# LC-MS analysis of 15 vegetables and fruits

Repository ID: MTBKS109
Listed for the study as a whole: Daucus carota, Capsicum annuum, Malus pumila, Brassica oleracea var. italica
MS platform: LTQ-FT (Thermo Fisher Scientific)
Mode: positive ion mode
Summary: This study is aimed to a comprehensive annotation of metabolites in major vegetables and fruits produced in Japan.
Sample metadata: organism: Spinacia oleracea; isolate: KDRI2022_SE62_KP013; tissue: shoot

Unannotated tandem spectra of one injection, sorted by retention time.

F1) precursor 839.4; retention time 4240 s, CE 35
{315.1 ... 16; 377.4 ... 23; 405.6 ... 19; 434.3 ... 20; 440.9 ... 24; 469.5 ... 23; 487.1 ... 34; 561.4 ... 22; 562.1 ... 29; 642.5 ... 19; 659.2 ... 25; 660.6 ... 18; 678.4 ... 33; 779.6 ... 19; 782.5 ... 20; 786.0 ... 17; 793.9 ... 16; 796.8 ... 16; 803.8 ... 28; 815.1 ... 63; 821.5 ... 100; 823.6 ... 36}

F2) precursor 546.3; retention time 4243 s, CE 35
{319.4 ... 4; 362.3 ... 5; 380.2 ... 9; 387.4 ... 3; 405.4 ... 100; 448.4 ... 6; 485.2 ... 55; 503.2 ... 18; 528.3 ... 83}

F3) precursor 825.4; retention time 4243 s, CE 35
{425.6 ... 38; 436.5 ... 16; 483.5 ... 21; 521.9 ... 34; 525.3 ... 30; 571.6 ... 22; 645.6 ... 29; 653.3 ... 34; 663.4 ... 19; 685.5 ... 17; 691.2 ... 35; 694.3 ... 41; 749.4 ... 31; 751.0 ... 29; 755.7 ... 81; 765.2 ... 51; 767.5 ... 54; 788.5 ... 23; 794.3 ... 20; 806.3 ... 22; 807.3 ... 100; 825.3 ... 16}

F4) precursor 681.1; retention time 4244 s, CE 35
{260.0 ... 4; 314.1 ... 21; 328.5 ... 5; 329.1 ... 100; 353.1 ... 4; 359.1 ... 5}

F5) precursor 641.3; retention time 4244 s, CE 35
{355.1 ... 4; 387.2 ... 4; 490.3 ... 4; 566.4 ... 4; 583.4 ... 8; 593.2 ... 11; 607.5 ... 3; 611.1 ... 100; 615.3 ... 4; 616.3 ... 4; 625.2 ... 100; 627.8 ... 3}

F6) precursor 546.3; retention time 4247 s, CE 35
{319.2 ... 4; 331.3 ... 4; 362.2 ... 8; 380.3 ... 10; 392.5 ... 3; 405.3 ... 92; 448.5 ... 4; 485.2 ... 74; 503.3 ... 27; 528.2 ... 100}

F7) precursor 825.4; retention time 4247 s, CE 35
{259.4 ... 40; 281.1 ... 24; 325.3 ... 38; 326.2 ... 29; 360.4 ... 44; 361.4 ... 23; 453.4 ... 46; 469.5 ... 33; 483.3 ... 34; 560.5 ... 22; 588.5 ... 37; 688.2 ... 38; 694.5 ... 45; 739.4 ... 37; 748.9 ... 35; 758.1 ... 25; 789.0 ... 41; 791.2 ... 34; 793.3 ... 60; 801.6 ... 85; 806.5 ... 43; 807.5 ... 100}

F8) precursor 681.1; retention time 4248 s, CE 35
{260.0 ... 3; 314.1 ... 16; 329.1 ... 100; 353.0 ... 4; 359.1 ... 5}

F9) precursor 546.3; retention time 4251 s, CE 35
{351.3 ... 3; 363.1 ... 6; 380.2 ... 7; 381.3 ... 5; 405.3 ... 29; 406.3 ... 67; 449.5 ... 7; 485.3 ... 21; 486.2 ... 74; 503.2 ... 9; 504.2 ... 30; 528.4 ... 35; 529.3 ... 100}

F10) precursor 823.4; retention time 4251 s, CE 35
{345.2 ... 18; 383.2 ... 24; 407.2 ... 20; 423.1 ... 14; 477.7 ... 14; 479.2 ... 11; 583.4 ... 9; 586.3 ... 15; 631.6 ... 15; 645.5 ... 10; 661.5 ... 9; 675.6 ... 11; 693.3 ... 22; 706.5 ... 18; 710.0 ... 18; 716.6 ... 26; 723.1 ... 17; 724.5 ... 14; 776.0 ... 45; 792.0 ... 16; 804.3 ... 66; 805.5 ... 100}

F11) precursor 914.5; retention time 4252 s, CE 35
{405.2 ... 8; 417.4 ... 20; 431.5 ... 96; 439.2 ... 29; 658.4 ... 13; 734.6 ... 46; 751.8 ... 19; 752.6 ... 100; 810.3 ... 30; 812.5 ... 29; 840.1 ... 16; 853.3 ... 33; 855.7 ... 54; 870.4 ... 39; 878.1 ... 61; 896.1 ... 71; 897.3 ... 38; 898.1 ... 50}

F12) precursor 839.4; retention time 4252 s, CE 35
{423.3 ... 33; 451.4 ... 60; 469.2 ... 44; 470.0 ... 40; 486.4 ... 31; 517.1 ... 30; 594.1 ... 33; 660.6 ... 29; 667.8 ... 20; 676.3 ... 48; 701.4 ... 36; 729.1 ... 30; 746.7 ... 30; 747.3 ... 36; 761.5 ... 88; 762.3 ... 70; 764.6 ... 48; 769.3 ... 36; 794.6 ... 83; 804.9 ... 44; 821.4 ... 38; 822.6 ... 100}

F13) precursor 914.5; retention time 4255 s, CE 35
{439.0 ... 22; 533.3 ... 30; 607.6 ... 37; 610.3 ... 10; 634.3 ... 52; 734.0 ... 26; 752.2 ... 65; 801.4 ... 100; 856.5 ... 14; 871.1 ... 16; 882.3 ... 60}

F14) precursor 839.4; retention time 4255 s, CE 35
{440.0 ... 21; 467.4 ... 11; 484.8 ... 33; 509.0 ... 21; 540.9 ... 15; 608.4 ... 13; 619.0 ... 44; 624.4 ... 47; 644.6 ... 19; 676.6 ... 33; 695.4 ... 20; 710.4 ... 17; 760.5 ... 100; 761.3 ... 50; 768.4 ... 21; 785.4 ... 21; 793.0 ... 15; 794.8 ... 24; 803.0 ... 29; 807.3 ... 18; 820.9 ... 55; 821.6 ... 24}

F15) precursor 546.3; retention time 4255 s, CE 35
{362.1 ... 6; 363.3 ... 4; 380.2 ... 5; 381.2 ... 9; 405.4 ... 32; 406.3 ... 54; 448.4 ... 4; 449.5 ... 6; 485.3 ... 26; 486.3 ... 65; 503.2 ... 7; 504.3 ... 21; 528.4 ... 53; 529.4 ... 100}

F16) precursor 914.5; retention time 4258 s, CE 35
{293.2 ... 56; 346.3 ... 19; 737.3 ... 28; 741.0 ... 13; 766.3 ... 73; 816.4 ... 22; 822.1 ... 100; 852.3 ... 62; 882.4 ... 16; 892.1 ... 75; 896.0 ... 30}

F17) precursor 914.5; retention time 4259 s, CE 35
{272.9 ... 12; 353.3 ... 58; 708.9 ... 25; 787.2 ... 100; 830.9 ... 20; 850.8 ... 12; 883.3 ... 36; 897.5 ... 48}

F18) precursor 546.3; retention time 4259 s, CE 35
{332.4 ... 4; 362.3 ... 4; 363.2 ... 5; 380.2 ... 7; 381.3 ... 6; 392.3 ... 3; 405.3 ... 30; 406.4 ... 56; 448.3 ... 5; 449.4 ... 6; 485.3 ... 33; 486.3 ... 70; 503.4 ... 11; 504.3 ... 20; 528.3 ... 46; 529.3 ... 100}

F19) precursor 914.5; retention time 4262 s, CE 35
{290.2 ... 29; 389.4 ... 16; 399.6 ... 95; 417.0 ... 79; 509.7 ... 48; 589.5 ... 22; 625.4 ... 37; 656.3 ... 57; 668.0 ... 41; 735.5 ... 31; 743.6 ... 29; 751.6 ... 39; 753.2 ... 91; 783.4 ... 52; 789.3 ... 72; 839.4 ... 33; 871.7 ... 33; 897.4 ... 100; 899.9 ... 75}

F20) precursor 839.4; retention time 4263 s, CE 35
{303.3 ... 26; 362.9 ... 18; 439.2 ... 9; 523.4 ... 11; 583.2 ... 13; 598.5 ... 26; 603.5 ... 13; 658.4 ... 11; 665.4 ... 13; 704.2 ... 11; 744.0 ... 18; 746.0 ... 9; 757.7 ... 10; 760.6 ... 72; 761.6 ... 51; 767.8 ... 9; 794.6 ... 8; 796.6 ... 10; 802.6 ... 29; 816.0 ... 29; 820.5 ... 100; 821.6 ... 60}

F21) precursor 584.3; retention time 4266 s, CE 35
{280.2 ... 9; 304.1 ... 19; 342.2 ... 5; 356.1 ... 4; 366.2 ... 6; 374.1 ... 6; 384.2 ... 5; 402.2 ... 100; 403.2 ... 38; 404.2 ... 7; 510.3 ... 9; 511.3 ... 10; 521.3 ... 6; 523.3 ... 5; 539.3 ... 11; 555.3 ... 15; 556.3 ... 6; 565.3 ... 24; 566.3 ... 14; 567.5 ... 5; 568.3 ... 9; 569.2 ... 4}

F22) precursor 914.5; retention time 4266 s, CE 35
{435.5 ... 85; 550.9 ... 24; 621.5 ... 54; 699.2 ... 63; 735.5 ... 90; 739.6 ... 100; 752.3 ... 31; 826.1 ... 38; 843.8 ... 65; 851.6 ... 47; 855.8 ... 40; 869.0 ... 46; 879.3 ... 14; 887.7 ... 67}

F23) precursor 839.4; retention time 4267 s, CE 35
{359.4 ... 9; 485.1 ... 13; 506.2 ... 7; 545.3 ... 6; 581.4 ... 9; 585.1 ... 8; 598.6 ... 34; 599.4 ... 10; 658.3 ... 21; 662.9 ... 9; 680.4 ... 14; 724.3 ... 8; 746.2 ... 7; 754.2 ... 7; 760.0 ... 26; 760.6 ... 100; 761.4 ... 34; 777.4 ... 11; 792.0 ... 12; 807.1 ... 17; 820.2 ... 26; 821.4 ... 23}

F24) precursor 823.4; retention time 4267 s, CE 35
{334.9 ... 31; 341.2 ... 40; 365.5 ... 68; 445.7 ... 62; 463.5 ... 41; 469.3 ... 41; 481.3 ... 100; 485.2 ... 32; 523.2 ... 53; 546.1 ... 45; 567.8 ... 67; 580.4 ... 51; 590.1 ... 48; 603.5 ... 38; 646.3 ... 34; 651.0 ... 50; 661.2 ... 30; 686.7 ... 45; 693.6 ... 51; 778.4 ... 37; 787.4 ... 36; 804.3 ... 63}

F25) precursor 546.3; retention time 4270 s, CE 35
{319.3 ... 3; 331.3 ... 3; 362.2 ... 7; 380.3 ... 9; 405.3 ... 61; 448.4 ... 4; 485.2 ... 74; 503.2 ... 30; 528.2 ... 100}

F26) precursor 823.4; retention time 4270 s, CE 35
{287.0 ... 19; 463.6 ... 17; 481.3 ... 18; 491.2 ... 19; 542.1 ... 43; 546.2 ... 25; 624.4 ... 17; 646.6 ... 45; 661.1 ... 19; 663.3 ... 26; 664.6 ... 20; 672.7 ... 25; 680.8 ... 16; 684.0 ... 24; 686.4 ... 17; 722.3 ... 24; 729.4 ... 19; 740.9 ... 16; 776.9 ... 15; 785.0 ... 15; 791.2 ... 15; 804.7 ... 100}

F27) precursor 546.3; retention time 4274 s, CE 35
{319.3 ... 3; 362.3 ... 8; 380.2 ... 10; 405.3 ... 65; 448.4 ... 4; 485.3 ... 67; 503.2 ... 25; 528.2 ... 100}

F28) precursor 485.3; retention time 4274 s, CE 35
{159.1 ... 15; 165.2 ... 21; 179.2 ... 24; 235.1 ... 31; 271.4 ... 17; 290.4 ... 51; 313.5 ... 16; 331.4 ... 63; 351.4 ... 16; 360.3 ... 16; 368.9 ... 24; 381.1 ... 22; 396.0 ... 16; 396.7 ... 17; 399.4 ... 17; 421.4 ... 16; 424.3 ... 55; 429.3 ... 33; 441.4 ... 15; 467.2 ... 100; 468.4 ... 18; 471.3 ... 25}

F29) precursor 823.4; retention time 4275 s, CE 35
{347.2 ... 47; 430.6 ... 27; 435.3 ... 40; 447.4 ... 34; 473.5 ... 34; 480.3 ... 48; 491.5 ... 28; 565.5 ... 54; 631.6 ... 52; 679.3 ... 48; 724.0 ... 61; 739.3 ... 35; 749.7 ... 42; 752.4 ... 37; 764.3 ... 29; 765.0 ... 38; 771.6 ... 34; 781.4 ... 35; 791.3 ... 45; 806.3 ... 84; 807.3 ... 100; 808.3 ... 51}

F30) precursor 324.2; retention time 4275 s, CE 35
{268.1 ... 100}

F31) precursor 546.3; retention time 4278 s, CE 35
{331.2 ... 5; 362.3 ... 7; 380.2 ... 9; 405.3 ... 75; 448.4 ... 5; 485.3 ... 70; 503.3 ... 24; 528.3 ... 100}

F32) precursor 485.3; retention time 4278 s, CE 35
{176.9 ... 12; 179.1 ... 12; 197.1 ... 15; 235.1 ... 13; 290.5 ... 29; 291.2 ... 17; 309.1 ... 24; 313.3 ... 30; 331.2 ... 49; 346.1 ... 10; 353.1 ... 21; 361.2 ... 40; 385.3 ... 18; 389.6 ... 12; 397.0 ... 13; 427.4 ... 16; 429.2 ... 12; 433.8 ... 24; 443.6 ... 14; 465.3 ... 15; 467.2 ... 100; 476.2 ... 46}

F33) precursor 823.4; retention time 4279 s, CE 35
{323.7 ... 44; 423.2 ... 88; 489.5 ... 70; 514.2 ... 76; 517.3 ... 53; 537.2 ... 37; 551.4 ... 58; 557.2 ... 49; 595.6 ... 45; 599.5 ... 71; 628.0 ... 67; 649.4 ... 61; 654.4 ... 100; 696.5 ... 39; 705.1 ... 34; 724.0 ... 51; 729.2 ... 59; 736.4 ... 89; 749.3 ... 79; 778.9 ... 86; 793.3 ... 49; 807.4 ... 73}

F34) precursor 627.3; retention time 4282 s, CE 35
{506.3 ... 12; 595.2 ... 53; 609.3 ... 100}

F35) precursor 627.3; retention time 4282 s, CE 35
{474.3 ... 3; 492.2 ... 5; 506.2 ... 4; 597.2 ... 100; 611.3 ... 6}

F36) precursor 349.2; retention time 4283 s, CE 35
{130.9 ... 17; 201.1 ... 61; 202.1 ... 45; 219.2 ... 29; 245.1 ... 100; 331.0 ... 11}

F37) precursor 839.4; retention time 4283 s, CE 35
{301.5 ... 15; 377.3 ... 29; 423.5 ... 52; 439.2 ... 17; 451.1 ... 69; 453.1 ... 17; 469.1 ... 100; 485.8 ... 18; 486.9 ... 43; 494.0 ... 47; 701.5 ... 54; 729.3 ... 30; 741.2 ... 17; 746.4 ... 64; 759.2 ... 22; 761.5 ... 21; 762.3 ... 44; 776.9 ... 24; 803.9 ... 33; 805.3 ... 62; 821.3 ... 47; 822.1 ... 36}

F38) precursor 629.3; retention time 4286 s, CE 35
{474.3 ... 3; 506.2 ... 4; 597.2 ... 100}

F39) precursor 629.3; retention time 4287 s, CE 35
{507.2 ... 3; 597.3 ... 14; 598.2 ... 100}

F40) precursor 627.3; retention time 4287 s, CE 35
{490.1 ... 4; 504.2 ... 5; 506.2 ... 22; 595.2 ... 63; 609.2 ... 100}

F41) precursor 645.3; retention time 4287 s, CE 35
{305.2 ... 3; 329.1 ... 3; 341.1 ... 6; 478.2 ... 9; 490.2 ... 3; 492.3 ... 11; 496.2 ... 8; 506.2 ... 6; 508.1 ... 8; 510.2 ... 4; 522.1 ... 5; 569.3 ... 4; 595.2 ... 9; 613.2 ... 100; 627.1 ... 44}

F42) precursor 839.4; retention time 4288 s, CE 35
{374.8 ... 13; 477.8 ... 13; 485.4 ... 14; 519.6 ... 15; 551.0 ... 12; 588.7 ... 15; 649.9 ... 15; 651.1 ... 14; 658.5 ... 12; 673.5 ... 11; 675.5 ... 10; 712.2 ... 10; 715.1 ... 10; 718.5 ... 20; 727.0 ... 21; 751.9 ... 16; 755.8 ... 12; 792.8 ... 11; 807.3 ... 29; 811.0 ... 16; 820.4 ... 100; 821.6 ... 28}

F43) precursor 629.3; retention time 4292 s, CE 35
{474.1 ... 3; 506.1 ... 4; 597.2 ... 100}

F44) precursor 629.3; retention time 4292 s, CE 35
{507.2 ... 3; 598.2 ... 100}

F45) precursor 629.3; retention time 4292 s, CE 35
{508.3 ... 3; 598.6 ... 22; 599.3 ... 100}

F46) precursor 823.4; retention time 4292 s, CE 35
{395.4 ... 64; 405.4 ... 47; 423.1 ... 60; 469.4 ... 100; 513.3 ... 36; 542.2 ... 47; 568.2 ... 35; 569.6 ... 64; 581.2 ... 71; 646.2 ... 73; 655.3 ... 67; 664.2 ... 67; 693.1 ... 89; 704.1 ... 37; 716.1 ... 33; 722.2 ... 39; 728.4 ... 48; 745.6 ... 39; 760.4 ... 88; 790.2 ... 44; 791.6 ... 63; 805.1 ... 68}

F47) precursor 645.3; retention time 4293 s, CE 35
{309.1 ... 5; 341.0 ... 10; 476.1 ... 4; 478.2 ... 11; 492.2 ... 10; 496.1 ... 7; 506.3 ... 5; 508.1 ... 8; 510.2 ... 9; 522.1 ... 5; 569.3 ... 6; 595.2 ... 12; 613.2 ... 100; 627.2 ... 39}

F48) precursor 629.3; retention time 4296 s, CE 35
{507.3 ... 4; 598.1 ... 100}

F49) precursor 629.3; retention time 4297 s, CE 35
{508.3 ... 3; 597.3 ... 3; 598.5 ... 15; 599.2 ... 100}

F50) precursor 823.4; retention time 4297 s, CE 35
{265.2 ... 23; 328.1 ... 16; 380.4 ... 18; 400.5 ... 21; 413.3 ... 29; 433.4 ... 15; 441.5 ... 23; 451.3 ... 23; 469.3 ... 57; 574.4 ... 16; 577.5 ... 15; 600.4 ... 17; 630.1 ... 14; 647.2 ... 25; 686.2 ... 27; 731.6 ... 48; 742.3 ... 37; 747.2 ... 15; 791.0 ... 33; 804.5 ... 100; 805.6 ... 46; 806.9 ... 77}

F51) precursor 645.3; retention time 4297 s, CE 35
{309.1 ... 4; 341.1 ... 5; 478.2 ... 11; 492.2 ... 12; 496.2 ... 8; 506.1 ... 7; 508.0 ... 8; 510.1 ... 8; 522.0 ... 5; 569.2 ... 6; 595.2 ... 12; 613.2 ... 100; 627.1 ... 31}

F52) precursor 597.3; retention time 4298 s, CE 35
{337.2 ... 3; 430.3 ... 4; 433.2 ... 22; 434.3 ... 7; 448.2 ... 29; 460.2 ... 100; 461.1 ... 21; 462.2 ... 5; 474.2 ... 23; 569.3 ... 6; 579.2 ... 31}

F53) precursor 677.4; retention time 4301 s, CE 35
{275.5 ... 9; 415.2 ... 7; 422.3 ... 21; 480.5 ... 9; 491.8 ... 8; 496.2 ... 32; 514.8 ... 9; 517.0 ... 7; 545.0 ... 19; 576.4 ... 8; 609.5 ... 9; 613.3 ... 9; 617.1 ... 8; 618.3 ... 8; 624.2 ... 16; 627.1 ... 15; 643.3 ... 11; 645.1 ... 100; 659.4 ... 39; 660.2 ... 14; 660.8 ... 11; 677.0 ... 18}

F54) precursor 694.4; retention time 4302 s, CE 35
{243.1 ... 9; 261.2 ... 25; 317.3 ... 3; 335.3 ... 22; 353.2 ... 100; 366.2 ... 3; 413.2 ... 3; 497.3 ... 98; 514.5 ... 18; 515.2 ... 12; 526.0 ... 9; 527.3 ... 4; 572.3 ... 3; 657.0 ... 3; 659.3 ... 72; 660.8 ... 9; 662.0 ... 13; 675.0 ... 10; 676.4 ... 58; 677.1 ... 33; 684.7 ... 5}

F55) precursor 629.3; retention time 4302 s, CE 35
{508.3 ... 3; 598.3 ... 8; 599.2 ... 100}

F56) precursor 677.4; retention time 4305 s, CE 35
{226.5 ... 16; 273.7 ... 11; 291.1 ... 8; 351.2 ... 11; 496.3 ... 58; 505.6 ... 33; 508.1 ... 12; 520.1 ... 12; 521.6 ... 13; 522.2 ... 15; 523.5 ... 13; 556.2 ... 16; 562.9 ... 11; 571.0 ... 9; 585.2 ... 13; 617.1 ... 34; 621.3 ... 12; 642.8 ... 17; 644.7 ... 36; 645.4 ... 45; 659.0 ... 100; 660.0 ... 39}

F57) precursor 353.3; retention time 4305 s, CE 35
{149.1 ... 4; 163.0 ... 5; 173.0 ... 4; 177.1 ... 4; 187.0 ... 4; 243.1 ... 34; 261.2 ... 100; 263.3 ... 5; 279.2 ... 9; 317.3 ... 4; 335.2 ... 52}

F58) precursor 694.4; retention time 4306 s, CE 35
{243.2 ... 9; 261.2 ... 17; 263.2 ... 3; 335.2 ... 18; 353.2 ... 72; 405.4 ... 5; 495.6 ... 4; 497.3 ... 100; 514.1 ... 4; 514.9 ... 12; 526.1 ... 5; 634.4 ... 4; 659.2 ... 51; 661.1 ... 7; 662.1 ... 5; 663.4 ... 6; 675.5 ... 5; 676.8 ... 55}

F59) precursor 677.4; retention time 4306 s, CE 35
{241.6 ... 13; 326.1 ... 7; 345.9 ... 24; 391.4 ... 35; 404.4 ... 14; 437.2 ... 24; 451.1 ... 9; 502.5 ... 21; 523.0 ... 12; 524.2 ... 63; 527.7 ... 17; 534.2 ... 24; 546.2 ... 14; 553.0 ... 10; 593.3 ... 29; 618.0 ... 17; 629.5 ... 9; 633.6 ... 19; 646.3 ... 62; 655.7 ... 100; 659.9 ... 51; 660.5 ... 12}

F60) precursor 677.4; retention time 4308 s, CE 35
{198.1 ... 19; 228.2 ... 15; 270.2 ... 7; 275.3 ... 13; 300.2 ... 8; 319.4 ... 14; 448.5 ... 26; 479.3 ... 11; 482.3 ... 17; 496.2 ... 63; 515.5 ... 27; 520.2 ... 13; 522.2 ... 15; 523.8 ... 8; 529.9 ... 18; 554.3 ... 35; 555.2 ... 15; 609.4 ... 12; 616.9 ... 27; 640.6 ... 14; 645.1 ... 100; 659.4 ... 72}

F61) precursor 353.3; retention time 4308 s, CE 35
{149.1 ... 4; 163.1 ... 5; 173.1 ... 4; 177.1 ... 4; 187.1 ... 4; 243.1 ... 35; 261.2 ... 100; 263.3 ... 4; 279.3 ... 8; 317.3 ... 6; 335.2 ... 52}

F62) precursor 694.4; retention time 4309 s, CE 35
{199.9 ... 4; 215.1 ... 4; 227.5 ... 4; 243.4 ... 9; 261.4 ... 14; 307.5 ... 7; 325.0 ... 9; 335.3 ... 17; 349.9 ... 4; 353.3 ... 40; 385.4 ... 4; 443.3 ... 5; 497.2 ... 100; 497.9 ... 5; 514.8 ... 30; 521.1 ... 10; 633.5 ... 7; 634.3 ... 8; 659.0 ... 35; 662.3 ... 13; 672.5 ... 10; 676.2 ... 64}

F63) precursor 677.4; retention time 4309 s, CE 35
{263.3 ... 43; 328.0 ... 26; 338.2 ... 15; 427.1 ... 41; 493.4 ... 34; 507.4 ... 41; 516.7 ... 100; 540.1 ... 38; 580.2 ... 35; 627.9 ... 21; 641.1 ... 64; 642.5 ... 27; 643.2 ... 20; 646.5 ... 19; 660.4 ... 58; 661.9 ... 66; 677.4 ... 29}
